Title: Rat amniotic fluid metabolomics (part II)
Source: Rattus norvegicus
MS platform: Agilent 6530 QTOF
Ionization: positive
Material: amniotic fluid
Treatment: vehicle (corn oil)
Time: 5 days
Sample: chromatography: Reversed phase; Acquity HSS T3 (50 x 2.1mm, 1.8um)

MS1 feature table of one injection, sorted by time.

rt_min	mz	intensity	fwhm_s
18.16	111.117	3.4e3	5
18.17	199.169	3.5e3	5
18.17	301.132	2.9e3	4
18.18	168.020	2.1e3	6
18.19	315.129	1.9e3	4
18.20	149.061	5.8e3	5
18.21	249.151	3.6e3	4
18.21	289.146	2.2e3	5
18.22	519.329	5.2e3	5
18.22	497.347	2.2e3	5
18.22	581.303	2.0e3	4
18.22	207.135	1.9e3	8
18.24	173.974	1.9e3	15
18.26	275.161	3.1e3	6
18.26	214.918	2.7e3	124
18.26	253.179	2.2e3	8
18.28	253.175	2.0e3	12
18.29	129.028	2.8e3	4
18.30	684.165	3.9e3	5
18.30	156.990	2.4e3	3
18.31	337.206	3.0e3	7
18.31	614.171	6.5e3	11
18.31	348.080	2.7e3	5
18.31	222.960	2.6e3	63
18.31	151.036	2.0e3	9
18.35	347.222	4.5e3	5
18.35	139.969	2.4e3	44
18.37	633.256	6.8e3	5
18.38	285.104	5.9e3	5
18.38	273.112	5.3e3	5
18.38	197.085	3.2e3	6
18.38	615.167	2.8e3	6
18.39	243.092	3.6e3	6
18.39	197.088	2.9e3	5
18.39	284.118	2.3e3	6
18.39	279.143	2.3e3	6
18.40	140.069	3.0e3	33
18.40	461.194	2.2e3	5
18.40	254.085	2.1e3	4
18.40	297.115	2.0e3	3
18.41	235.165	2.4e3	16
18.45	415.213	7.3e3	5
18.45	432.241	2.9e3	5
18.45	227.086	2.5e3	4
18.46	416.215	2.3e3	5
18.46	269.133	2.3e3	7
18.46	460.270	2.0e3	5
18.49	554.248	3.0e3	5
18.50	273.147	6.2e3	5
18.51	235.168	2.1e3	4
18.52	140.990	4.1e3	10
18.55	294.205	2.2e3	5
18.57	290.210	2.8e3	4
18.61	519.329	2.4e3	5
18.62	156.992	2.3e3	26
18.62	297.221	2.1e3	7
18.63	581.301	2.0e3	4
18.64	419.242	4.9e3	5
18.64	214.920	2.7e3	4
18.65	221.152	2.4e3	9
18.66	370.200	4.1e3	5
18.67	144.984	3.6e3	52
18.67	311.217	2.1e3	8
18.69	304.301	6.4e3	6
18.69	582.249	2.0e3	4
18.70	583.255	9.3e3	5
18.70	228.197	5.6e3	7
18.71	139.972	2.0e3	7
18.71	128.987	8.6e3	557
18.71	140.962	2.6e3	28
18.72	241.179	2.6e3	5
18.72	151.037	2.5e3	27
18.73	241.176	2.6e3	3
18.73	156.991	2.0e3	3
18.76	220.167	2.8e3	6
18.76	198.186	2.4e3	4
18.77	315.157	2.6e3	7
18.80	351.187	3.8e3	4
18.82	156.990	2.4e3	10
18.85	351.245	2.0e3	3
18.86	333.241	4.3e3	5
18.86	129.027	3.4e3	29
18.86	144.586	1.1e4	4
18.86	209.190	1.0e4	5
18.86	311.154	9.6e3	4
18.86	278.209	9.4e3	6
18.86	135.117	6.2e3	5
18.86	174.104	2.3e3	5
18.87	191.179	1.1e4	5
18.87	223.205	8.1e3	5
18.87	140.994	4.8e3	78
18.87	153.591	4.6e3	6
18.87	153.127	4.4e3	5
18.87	311.232	4.1e3	5
18.87	121.098	2.4e3	3
18.88	256.228	6.4e3	6
18.88	145.086	2.0e3	5
18.92	97.971	5.0e3	11
18.93	252.129	3.3e3	12
18.93	461.326	2.5e3	5
18.94	581.301	7.5e3	5
18.94	479.337	7.0e3	5
18.95	319.201	3.4e3	5
18.96	241.178	2.8e3	4
18.96	265.179	5.0e3	7
18.96	315.157	2.5e3	6
18.97	466.317	2.6e3	6
18.97	151.036	2.5e3	71
18.97	287.161	2.1e3	7
18.98	252.636	2.2e3	7
19.01	140.991	4.8e3	8
19.03	347.184	2.2e3	7
19.06	243.134	1.9e3	14
19.06	140.962	2.6e3	4
19.06	289.178	2.0e3	13
19.07	343.295	7.1e3	6
19.07	365.278	5.4e3	5
19.07	503.334	2.0e3	5
19.11	311.155	9.9e3	5
19.11	135.116	4.8e3	6
19.11	173.972	1.9e3	23
19.12	144.586	1.0e4	5
19.12	191.180	9.7e3	5
19.12	209.190	9.6e3	5
19.12	223.205	8.3e3	5
19.12	153.127	4.1e3	5
19.12	139.970	2.5e3	52
19.12	174.103	2.2e3	5
19.12	145.086	2.1e3	7
19.13	153.591	5.0e3	4
19.16	297.326	2.3e3	5
19.20	253.175	2.0e3	10
19.21	233.190	3.6e3	12
19.23	97.970	4.6e3	161
19.24	299.165	4.4e3	5
19.25	299.161	5.2e3	5
19.25	143.031	2.7e3	47
19.25	152.948	1.9e3	91
19.26	743.231	2.0e3	17
19.30	273.183	9.9e3	6
19.31	129.027	3.5e3	30
19.36	143.032	2.4e3	12
19.36	293.207	2.2e3	6
19.37	235.167	2.6e3	7
19.37	140.962	2.4e3	7
19.39	309.208	7.5e3	5
19.39	194.595	2.7e3	5
19.44	275.644	3.8e3	4
19.44	534.317	2.0e3	5
19.45	512.337	5.2e3	6
19.46	142.031	2.9e3	12
19.46	319.224	2.3e3	29
19.49	726.789	3.3e3	6
19.49	140.962	2.6e3	6
19.50	726.988	2.7e3	7
19.51	140.068	2.3e3	56
19.52	726.588	3.2e3	5
19.53	251.200	5.7e3	5
19.54	267.192	3.5e3	12
19.55	606.332	9.3e3	5
19.55	289.177	4.6e3	5
19.55	597.328	2.6e3	5
19.55	983.677	2.0e3	3
19.57	293.208	2.6e3	6
19.58	384.216	3.9e3	5
19.60	186.185	2.6e3	4
19.60	156.991	2.4e3	61
19.62	583.256	7.3e3	6
19.62	613.266	3.1e3	5
19.62	332.331	1.2e4	5
19.62	185.589	4.8e3	4
19.62	140.962	2.8e3	8
19.63	129.027	3.6e3	20
19.63	393.161	2.9e3	4
19.63	178.581	2.2e3	4
19.66	501.320	4.2e3	5
19.66	479.339	3.5e3	5
19.67	139.970	2.2e3	8
19.70	168.016	2.6e3	103
19.70	221.152	2.2e3	3
19.71	178.092	5.5e3	3
19.72	143.030	2.8e3	15
19.72	249.180	2.0e3	6
19.72	273.182	1.9e3	9
19.72	140.993	5.3e3	32
19.72	221.149	2.0e3	7
19.73	349.061	3.4e3	5
19.74	258.279	6.2e3	6
19.77	229.226	2.9e3	4
19.77	539.112	2.6e3	6
19.79	325.204	2.6e3	6
19.80	253.178	2.5e3	4
19.82	363.149	4.0e3	4
19.83	179.589	1.2e4	5
19.83	159.074	2.6e3	3
19.83	57.070	2.1e3	5
19.84	358.171	3.9e3	5
19.84	317.146	3.7e3	4
19.84	389.269	2.9e3	5
19.85	296.221	2.5e3	6
19.87	301.179	1.0e4	7
19.87	257.109	2.9e3	6
19.87	140.962	2.7e3	5
19.87	311.131	2.4e3	4
19.87	797.488	2.2e3	4
19.87	252.128	1.1e4	6
19.87	299.121	4.1e3	4
19.87	211.101	2.9e3	6
19.88	520.837	7.3e3	5
19.88	463.342	6.9e3	5
19.88	691.446	6.4e3	4
19.88	565.803	3.1e3	5
19.89	597.330	1.1e4	5
19.89	445.332	7.7e3	5
19.89	961.695	5.2e3	3
19.89	624.318	4.6e3	7
19.89	519.309	4.0e3	6
19.89	526.411	3.7e3	4
19.89	774.488	3.1e3	4
19.89	740.496	2.6e3	4
19.89	569.300	2.5e3	5
19.89	351.249	2.4e3	4
19.89	512.400	2.4e3	5
19.89	561.295	2.3e3	3
19.89	596.305	2.2e3	6
19.89	581.286	2.2e3	6
19.89	321.229	2.1e3	6
19.89	379.247	2.0e3	5
19.89	743.506	2.0e3	5
19.89	805.478	2.0e3	4
19.90	624.313	4.8e3	6
19.90	622.303	4.6e3	6
19.90	612.292	4.0e3	5
19.90	484.359	2.9e3	5
19.90	319.214	2.7e3	4
19.90	521.983	2.3e3	4
19.90	280.667	1.9e3	4
19.90	583.286	1.9e3	5
19.91	301.681	2.8e3	6
19.91	335.222	2.7e3	16
19.91	321.693	1.9e3	4
19.93	267.169	3.1e3	3
19.96	355.259	3.4e3	4
19.96	299.156	2.2e3	4
19.97	373.276	2.6e3	4
19.97	143.031	2.1e3	4
20.00	328.143	3.5e3	5
20.00	142.032	3.0e3	9
20.02	655.277	2.1e3	5
20.06	267.166	3.5e3	3
20.07	129.027	3.7e3	51
20.07	228.590	8.8e3	5
20.07	208.077	3.9e3	4
20.07	415.147	2.8e3	5
20.08	271.167	4.0e3	5
20.09	301.146	2.4e3	5
20.10	263.166	6.8e3	4
20.10	365.139	3.8e3	5
20.10	185.098	2.5e3	3
20.10	139.972	2.3e3	22
20.10	151.039	2.3e3	7
20.10	171.573	2.1e3	5
20.10	335.226	2.1e3	11
20.10	149.095	2.0e3	6
20.11	285.147	6.3e3	6
20.12	464.284	2.0e3	10
20.12	173.974	2.0e3	4
20.14	142.976	3.9e3	8
20.16	310.235	4.8e3	5
20.16	140.962	2.8e3	24
20.16	538.250	2.3e3	9
20.23	173.970	2.1e3	10
20.23	139.971	2.0e3	8
20.28	266.209	3.6e3	4
20.32	142.972	4.2e3	13
20.32	255.195	3.3e3	6
20.34	325.182	2.0e3	5
20.35	156.989	2.7e3	56
20.37	249.183	3.1e3	22
20.38	200.201	8.3e3	4
20.38	222.182	4.3e3	5
20.38	289.179	2.0e3	10
20.39	200.200	8.9e3	4
20.41	151.036	2.5e3	117
20.42	139.971	1.9e3	6
20.42	142.973	4.2e3	8
20.43	295.222	2.0e3	21
20.45	235.168	2.0e3	9
20.48	337.234	3.7e3	71
20.51	163.076	2.5e3	8
20.52	143.031	2.7e3	50
20.52	140.962	3.2e3	18
20.56	282.279	4.8e3	4
20.56	322.270	3.9e3	4
20.57	142.032	2.5e3	12
20.60	267.177	3.9e3	3
20.62	139.972	2.1e3	10
20.65	325.358	1.1e4	5
20.66	142.031	2.5e3	6
20.67	324.219	2.4e3	3
20.67	185.112	2.0e3	24
20.67	579.293	5.1e3	3
20.67	363.113	4.9e3	5
20.67	142.976	3.8e3	14
20.68	57.071	5.4e3	5
20.68	200.084	3.4e3	6
20.68	179.571	2.0e3	4
20.68	317.118	2.0e3	4
20.69	302.071	3.1e3	14
20.70	281.181	3.9e3	4
20.73	267.176	4.6e3	4
20.76	313.145	9.1e3	4
20.76	91.054	4.4e3	4
20.76	142.032	2.5e3	5
20.77	351.103	2.5e3	4
20.78	269.209	2.5e3	12
20.80	113.964	5.0e3	474
20.82	291.226	1.9e3	3
20.82	129.026	3.2e3	8
20.82	281.191	1.9e3	5
20.83	57.070	3.3e3	5
20.83	330.338	2.0e3	6
20.83	317.117	2.0e3	6
20.84	149.023	1.0e4	5
20.84	579.293	8.0e3	3
20.84	200.084	5.4e3	4
20.84	363.113	5.4e3	4
20.84	583.255	2.0e3	4
20.85	179.571	6.8e3	4
20.85	324.221	2.7e3	3
20.92	143.029	2.4e3	9
20.94	309.232	2.0e3	5
20.96	235.167	2.7e3	5
20.96	295.217	2.0e3	3
20.97	302.306	8.1e3	4
20.97	311.217	2.9e3	5
21.02	326.377	2.0e3	3
21.02	355.247	2.0e3	11
21.02	142.033	2.3e3	6
21.03	360.361	2.4e3	6
21.05	343.331	2.6e3	5
21.09	266.144	2.7e3	5
21.10	389.195	4.9e3	3
21.10	448.344	3.3e3	4
21.11	505.273	2.8e3	4
21.12	242.284	2.9e3	4
21.13	253.215	4.2e3	6
21.13	140.069	2.3e3	66
21.14	337.236	5.0e3	47
21.14	291.194	3.0e3	8
21.14	175.603	2.9e3	6
21.16	140.961	3.7e3	32
21.17	156.990	2.7e3	13
21.17	265.183	2.1e3	6
21.18	178.120	2.0e3	14
21.19	339.249	4.8e3	5
21.20	269.209	1.0e4	4
21.21	402.358	4.5e3	4
21.21	241.215	3.5e3	4
21.22	297.215	2.1e3	2
21.22	360.362	7.6e3	4
21.24	253.209	1.9e3	4
21.25	371.327	8.2e3	4
21.25	393.308	7.9e3	4
21.25	353.243	2.9e3	3
21.25	355.244	2.5e3	3
21.26	335.240	2.6e3	9
21.28	143.993	1.1e4	276
21.29	305.243	3.4e3	14
21.29	185.110	2.2e3	28
21.30	309.233	3.3e3	5
21.31	400.342	6.2e3	4
21.32	468.309	9.7e3	4
21.32	253.632	9.4e3	4
21.32	490.290	3.6e3	4
21.32	338.256	2.8e3	6
21.33	139.975	1.9e3	6
21.34	309.231	3.1e3	3
21.36	142.030	2.6e3	6
21.36	129.026	2.6e3	12
21.36	229.225	2.1e3	4
21.37	247.227	6.1e3	4
21.37	311.193	5.4e3	5
21.37	249.183	3.0e3	11
21.37	313.231	2.7e3	4
21.37	143.093	2.0e3	6
21.37	255.232	5.4e3	4
21.37	143.090	3.2e3	5
21.37	369.246	2.9e3	11
21.38	335.240	2.4e3	5
21.39	263.198	3.4e3	21
21.39	117.958	1.9e3	17
21.40	115.958	5.4e3	130
21.41	382.441	3.0e3	4
21.42	157.575	2.7e3	4
21.42	360.363	1.0e4	5
21.43	421.234	1.1e4	3
21.43	319.225	6.2e3	32
21.43	399.252	2.8e3	3
21.43	337.109	2.1e3	27
